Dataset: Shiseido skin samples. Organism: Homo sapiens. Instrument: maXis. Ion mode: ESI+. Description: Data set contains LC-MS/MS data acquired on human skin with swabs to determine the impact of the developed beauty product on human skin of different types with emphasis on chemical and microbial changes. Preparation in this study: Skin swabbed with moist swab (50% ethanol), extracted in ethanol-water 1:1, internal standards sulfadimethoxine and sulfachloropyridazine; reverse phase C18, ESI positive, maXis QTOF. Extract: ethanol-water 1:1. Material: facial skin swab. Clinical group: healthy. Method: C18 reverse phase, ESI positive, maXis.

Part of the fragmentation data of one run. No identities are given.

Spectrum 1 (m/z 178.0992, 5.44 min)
strong (>30%): 95.0859 96.9958 150.0078 164.0786 168.0206
medium (5-30%): 99.0905 140.9596 158.9801 159.9688 167.9971

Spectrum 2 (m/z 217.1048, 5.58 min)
strong (>30%): 217.1049
medium (5-30%): 173.9924 175.0362 192.9809 197.9863 199.9964 210.9476
weak (<5%): 107.0802 134.0204 167.0159 200.0287

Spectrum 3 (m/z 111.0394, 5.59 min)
strong (>30%): 79.0186 87.0031 88.0229 97.0272
medium (5-30%): 88.0025 88.1091 91.0291 97.0137 100.0330 101.0272 108.0156

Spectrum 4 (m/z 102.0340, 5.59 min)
strong (>30%): 79.0181 84.9585 88.0240 97.0283
medium (5-30%): 84.0249

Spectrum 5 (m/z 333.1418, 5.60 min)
strong (>30%): 137.1335 205.1945 226.1028 251.0806 251.1715 255.8646 269.1845 271.2117 288.1928 292.8359 297.9076 313.1605 315.1273 333.1393
medium (5-30%): 260.8953 270.1817 284.2940 287.1959 314.3053 314.9224 316.1344 331.1884

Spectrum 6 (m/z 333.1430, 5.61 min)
strong (>30%): 333.1421
medium (5-30%): 159.0251 227.1248 263.0718 271.0954 276.9077 278.9002 284.2961 287.1929 291.1613 300.9055 315.1313 315.1884 316.1298 317.1979 321.1873 331.2080
weak (<5%): 223.1148

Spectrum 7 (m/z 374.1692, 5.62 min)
strong (>30%): 351.1496
medium (5-30%): 254.2523 287.1938 305.1947 309.8806 319.8683 328.1858 333.1455 333.1857 334.1443 337.1497 344.0102 344.2035 349.1092 351.8745 352.1479 352.7943 356.8910
weak (<5%): 255.0711 273.1628 311.2988 369.1522

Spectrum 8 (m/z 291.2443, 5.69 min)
strong (>30%): 291.2425
medium (5-30%): 109.0993 133.1005 137.1329 175.1470 187.0268 192.1376 202.9516 205.1889 209.1703 231.2061 232.2102 239.1025 245.8763 250.9432 256.8984 272.9160 274.2121 282.0288 287.6864 289.1777 289.2900

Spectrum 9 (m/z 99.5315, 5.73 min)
strong (>30%): 79.0193 88.0236 97.0298
weak (<5%): 97.0934

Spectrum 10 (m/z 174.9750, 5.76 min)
strong (>30%): 174.9738
medium (5-30%): 130.0392 156.9716 164.9593
weak (<5%): 138.9636

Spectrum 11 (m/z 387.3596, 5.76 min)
strong (>30%): 296.2948 387.3574
medium (5-30%): 161.1342 203.9146 249.0724 266.8506 314.8422 316.1654 330.8812 333.1356 335.8592 341.1323 344.8788 351.1549 368.8611 369.8745 370.8766 371.3769 371.9922 373.8817 378.0220 385.2375

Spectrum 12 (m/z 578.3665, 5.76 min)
strong (>30%): 578.3681
medium (5-30%): 159.1068 183.1058 191.1290 223.1465 240.1321 257.1532 289.2024 340.2012 384.8160 460.1444 471.2241 485.4098 508.7641 512.3871 527.1800 530.7763 552.9104 567.3068 567.8809 575.3569 575.8644

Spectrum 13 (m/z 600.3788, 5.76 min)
strong (>30%): 600.3773
medium (5-30%): 152.0582 162.0824 175.1337 176.1308 179.1204 229.2154 285.1071 343.8201 347.0045 383.8702 484.1772 487.9298 502.7830 544.9085 550.4545 580.7401 580.9987 586.0534 591.9062 597.3376 597.8754

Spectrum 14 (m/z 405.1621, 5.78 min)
strong (>30%): 405.1616
medium (5-30%): 109.1008 185.1308 216.1226 222.9754 242.9550 351.1276 366.8900 368.8664 369.1463 370.1408 395.0322
weak (<5%): 141.0125 210.1304 228.9991 261.8789 276.9994 278.9921 316.8490 334.8625 351.0737 371.8952

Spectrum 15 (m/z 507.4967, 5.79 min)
strong (>30%): 498.4947 507.4967
medium (5-30%): 99.0814 103.0751 133.0851 147.1011 174.0752 175.1233 176.1309 247.8653 265.8943 266.8482 278.8724 344.9237 348.9814 419.3766 434.7719 444.1551 459.4586 495.0107 495.2198 497.3359

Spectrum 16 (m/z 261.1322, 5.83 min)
strong (>30%): 261.1313
medium (5-30%): 102.0595 142.0195 202.9507 229.1655 235.0522 237.1667
weak (<5%): 195.2136 223.0577 228.1631 239.1635 254.9472

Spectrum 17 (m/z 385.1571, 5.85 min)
strong (>30%): 261.1783 287.1876 367.1445 385.1605
medium (5-30%): 156.9417 225.1500 241.1412 241.1649 267.0935 269.1850 272.9008 279.1735 299.7072 303.1764 310.8180 313.2054 314.9282 328.8409 334.3690 336.8858 363.0261 369.8708

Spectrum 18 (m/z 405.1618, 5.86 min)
strong (>30%): 264.1185 277.0031 319.9174 333.0682 368.1392 369.1311 370.1440 386.1505 387.1526 396.8531 405.1625
medium (5-30%): 184.1662 187.1478 206.9151 225.1673 280.1805 284.9535 303.1774 364.6945 388.8869 399.1349 401.0505

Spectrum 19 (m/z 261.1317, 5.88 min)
strong (>30%): 261.1317
medium (5-30%): 203.0232 204.0183 212.9295 222.0267 224.0244 230.9395 232.9295 242.9407 253.0026

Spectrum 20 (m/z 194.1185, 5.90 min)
strong (>30%): 176.9799
medium (5-30%): 107.0504 121.1002 158.9693 165.1150 172.9706 172.9955 174.9745
weak (<5%): 149.0178

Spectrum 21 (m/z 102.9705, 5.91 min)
strong (>30%): 79.0175 84.9611 88.0253 97.0270 102.9699

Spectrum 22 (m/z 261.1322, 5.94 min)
strong (>30%): 261.1334
medium (5-30%): 204.9112 221.9258 239.1789 241.9366 259.1592
weak (<5%): 184.0930 242.1042 251.9114

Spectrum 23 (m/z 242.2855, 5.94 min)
strong (>30%): 140.0874 170.9613 184.0996 193.9436 196.9190 203.9151 216.0609 221.9188 231.1254 231.9272 231.9506 232.9299

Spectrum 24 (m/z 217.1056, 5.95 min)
strong (>30%): 217.1064
medium (5-30%): 97.9895 167.0414 185.9342 195.9664 204.0283
weak (<5%): 191.8779

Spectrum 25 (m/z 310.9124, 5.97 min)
strong (>30%): 145.0146 185.9025 197.0515 237.8611 243.8800 256.9087 265.1668 265.8777 268.2616 275.1527 290.8975 294.9187 294.9422 304.0916 306.1388 306.9296 309.1765 309.2036
medium (5-30%): 212.9306 212.9930 279.1555 292.8990

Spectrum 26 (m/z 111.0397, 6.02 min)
strong (>30%): 88.0205 97.0297 98.0002 99.0163

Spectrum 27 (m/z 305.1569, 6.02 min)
strong (>30%): 305.1583
medium (5-30%): 197.0508 212.2150 212.2374 232.9301 291.9106
weak (<5%): 178.0928 240.9147 248.1279 254.9372 263.0568 275.1515 303.1725

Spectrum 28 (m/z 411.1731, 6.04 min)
strong (>30%): 331.2131 411.1719
medium (5-30%): 229.1013 239.1409 241.1438 243.1621 259.1604 261.1740 269.1801 270.1782 277.1624 278.1731 314.2182 314.8705 324.2128 329.1990 349.2256 350.4209 354.8926 355.8240 393.1609 394.1595

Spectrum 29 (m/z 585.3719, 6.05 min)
strong (>30%): 133.0869 583.3561 585.3674
medium (5-30%): 187.1134 251.0880 277.1006 283.1728 291.9187 401.8503 411.2048 432.8342 441.8071 446.7419 456.9553 459.8195 461.8110 471.1189 530.7772 538.2944 575.5295 576.3251 582.3687

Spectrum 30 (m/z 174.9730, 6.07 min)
strong (>30%): 138.9627 158.9756 169.9908 174.9740
medium (5-30%): 135.0878 154.0020 156.0468 156.9749

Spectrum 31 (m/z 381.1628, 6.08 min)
strong (>30%): 319.2151 381.1629
medium (5-30%): 131.0012 190.9575 240.8708 241.1490 243.1617 255.1282 261.1738 279.1838 283.2001 285.1623 290.8997 296.8725 298.8785 301.2020 322.3108 337.2398 348.2931 363.1487 373.2014 379.2030

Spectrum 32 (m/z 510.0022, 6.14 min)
strong (>30%): 498.5015 507.5009
medium (5-30%): 183.9516 227.1997 228.2045 237.9668 244.1282 249.0874 254.8315 321.9319 417.8374 430.2761 433.9458 442.4835 456.0529 472.7838 485.0121 490.8104 491.2776 498.9897 507.6529 508.3103

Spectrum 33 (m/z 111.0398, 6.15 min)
strong (>30%): 88.0230 97.0282
medium (5-30%): 74.9735 79.0189 80.0194 87.0037 90.9489 90.9875 91.0279 93.0372 96.0103 99.8515 100.0353 109.0381
weak (<5%): 91.1123 95.0734 99.0138

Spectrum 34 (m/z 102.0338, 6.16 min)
strong (>30%): 84.9596 88.0224
medium (5-30%): 91.9010 97.0285

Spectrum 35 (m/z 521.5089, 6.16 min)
strong (>30%): 498.4888 507.4993 507.9976
medium (5-30%): 121.1034 176.1352 229.9170 233.0661 235.1058 239.8209 247.9325 287.1920 323.9821 327.6858 385.6505 387.8577 418.8207 463.8157 497.3353 499.0125 503.5840 509.9938 519.3561

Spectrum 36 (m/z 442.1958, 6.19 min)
strong (>30%): 381.2709 401.1788 419.1786 437.1920 442.1934
medium (5-30%): 167.0672 222.9762 277.0031 300.1526 384.1637 386.8526 397.2463 402.1672 420.1831 421.1751 421.4211 424.1511 424.1930 425.2458 434.0295 435.2428 438.1906

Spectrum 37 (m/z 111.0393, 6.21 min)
strong (>30%): 88.0258 97.0271 100.0322

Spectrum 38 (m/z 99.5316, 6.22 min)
strong (>30%): 79.0167 88.0237 97.0280

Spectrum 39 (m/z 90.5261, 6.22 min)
strong (>30%): 88.0238
medium (5-30%): 79.0161 88.6850 90.5294

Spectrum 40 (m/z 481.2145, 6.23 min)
strong (>30%): 481.2170
medium (5-30%): 95.0863 142.8208 225.0683 225.1588 241.2140 243.1624 255.8729 259.1617 287.1870 303.8421 331.2145 375.2399 383.2038 401.2651 419.2648 420.2843 420.3212 446.8645 453.2513 474.9336 475.1690

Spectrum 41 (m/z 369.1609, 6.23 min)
strong (>30%): 154.9282 169.0879 190.9525 197.1252 237.1657 268.2760 283.2708 322.3127 337.8914 348.8701
medium (5-30%): 270.8874 280.9297 283.8516 285.1048 294.9041 303.8734 308.2517 308.3055 310.3011 310.3227 367.0773 367.2148

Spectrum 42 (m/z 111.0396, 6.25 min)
strong (>30%): 97.0263 98.9607 100.0353

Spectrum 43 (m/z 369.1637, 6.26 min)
strong (>30%): 308.2551 369.1602
medium (5-30%): 109.1003 154.9344 190.9572 202.1149 206.8755 237.2083 283.2610 293.1670 309.2506 311.8730 316.2115 322.3066 333.1385 335.2001 342.2188 343.2330 346.8792 351.1501 367.2457 367.3095

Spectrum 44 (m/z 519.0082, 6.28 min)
strong (>30%): 497.2083 498.4914 507.5010 515.2156
medium (5-30%): 146.0916 225.0780 248.9992 264.1351 272.9715 372.8781 374.8010 374.8570 386.1314 420.2252 498.2178 498.9997 502.2030 508.0196 510.1379 516.2155 516.5248 517.3366

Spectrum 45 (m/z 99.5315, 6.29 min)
strong (>30%): 79.0179 88.0215 97.0287
medium (5-30%): 97.0059 97.0677 98.0248

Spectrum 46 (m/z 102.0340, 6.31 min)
strong (>30%): 79.0164 84.9602 88.0222 97.0264
medium (5-30%): 89.0201

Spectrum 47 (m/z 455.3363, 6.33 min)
strong (>30%): 455.3389
medium (5-30%): 370.8772 411.0152
weak (<5%): 123.0794 143.1059 162.0044 243.0535 286.3135 294.8185 330.1151 347.8822 351.3643 353.1996 360.8580 365.1408 368.8799 377.8699 412.8516 415.2496 423.1863 446.1627 453.2701

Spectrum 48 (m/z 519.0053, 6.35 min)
strong (>30%): 507.4968 517.3682
medium (5-30%): 124.0861 133.0820 218.1008 218.1548 238.0844 246.9258 248.0846 309.3867 360.3267 365.9575 368.4373 421.9005 429.9548 433.9361 437.4874 454.8027 498.4873 498.9898 516.2903 516.5042

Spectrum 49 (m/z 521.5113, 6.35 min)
strong (>30%): 498.5030 507.5056
medium (5-30%): 232.9198 349.8955 350.4009 381.1957 433.9436 436.8441 451.2190 467.2519 474.5663 495.9633 498.6650 498.9939 499.4973 507.4494 507.6534 508.0027 510.0031 516.4995 516.9946 519.0181

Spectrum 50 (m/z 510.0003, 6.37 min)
strong (>30%): 498.4958 507.4948
medium (5-30%): 134.0857 207.0534 235.8056 259.9457 277.0938 294.8529 316.8792 320.9160 337.1707 339.2877 348.1392 359.1747 371.7961 446.8181 453.9498 455.9647 487.2999 498.9905 507.2766 508.0032

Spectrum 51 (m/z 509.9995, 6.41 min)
strong (>30%): 498.4991 507.4996
medium (5-30%): 141.0889 170.9754 189.0423 213.1999 254.2447 328.8412 331.9661 337.8767 381.9438 397.4879 398.7447 454.9348 463.8273 502.1848 503.3116 503.8101 507.3323 507.8048 507.9921 508.3277

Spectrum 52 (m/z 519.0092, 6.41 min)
strong (>30%): 498.4958 507.4980 507.9973
medium (5-30%): 188.9970 218.1095 249.1210 255.9145 255.9739 262.9189 350.8592 365.8431 375.8799 438.0650 442.4830 452.9025 465.5097 483.2446 499.0079 503.2835 503.8093 516.5021 517.3712

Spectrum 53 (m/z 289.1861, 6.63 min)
strong (>30%): 289.1848
medium (5-30%): 103.0367 121.0583 159.1260 161.0624 189.0419 207.0565 233.0031 233.0696 245.1573 248.9389 267.1711 271.1664 277.0963
weak (<5%): 111.1175 194.9054 206.1036 230.9291 243.1703 250.0765 251.0836 278.9200

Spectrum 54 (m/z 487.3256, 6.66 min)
strong (>30%): 487.3242
medium (5-30%): 289.1715 387.1944 422.2717
weak (<5%): 133.0884 143.0663 173.1355 177.1174 218.1003 232.1213 233.0762 248.8775 249.0592 255.2385 287.1319 287.1697 365.1803 382.8648 432.9519 479.2356 483.9834 485.3644

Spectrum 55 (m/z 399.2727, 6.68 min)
strong (>30%): 399.2690
medium (5-30%): 181.1277 301.8979 308.9564 317.1906 317.2673 321.1118 343.0671 360.0402 366.8662 373.2328 376.9541 388.3531 397.2358
weak (<5%): 149.1460 257.9161 302.0904 333.8940 339.2602 340.2997 384.3533

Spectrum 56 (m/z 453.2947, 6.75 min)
strong (>30%): 133.0856 175.1017 196.0866 233.0650 243.9394 269.2474 280.9395 285.1835 299.0628 359.1792 371.1674 409.8494 413.0543 432.8373 433.1965 437.2509 438.1958 446.8639 450.2755 450.7911 451.3256 453.2910

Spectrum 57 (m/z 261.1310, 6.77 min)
strong (>30%): 261.1308
medium (5-30%): 131.0024 191.0633 194.9188 232.9656 239.1740 250.9209 259.1089

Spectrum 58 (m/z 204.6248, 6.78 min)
strong (>30%): 131.0037 167.0238
medium (5-30%): 81.0680 83.0492 90.9782 93.0665 109.1054 149.0116 149.1301 164.0973 173.0278 193.1190 202.1208

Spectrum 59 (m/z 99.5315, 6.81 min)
strong (>30%): 79.0200 88.0235
medium (5-30%): 91.0257 97.0197
weak (<5%): 97.1296

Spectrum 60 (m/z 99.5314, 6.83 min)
strong (>30%): 79.0195 88.0234 97.0264
medium (5-30%): 74.9366
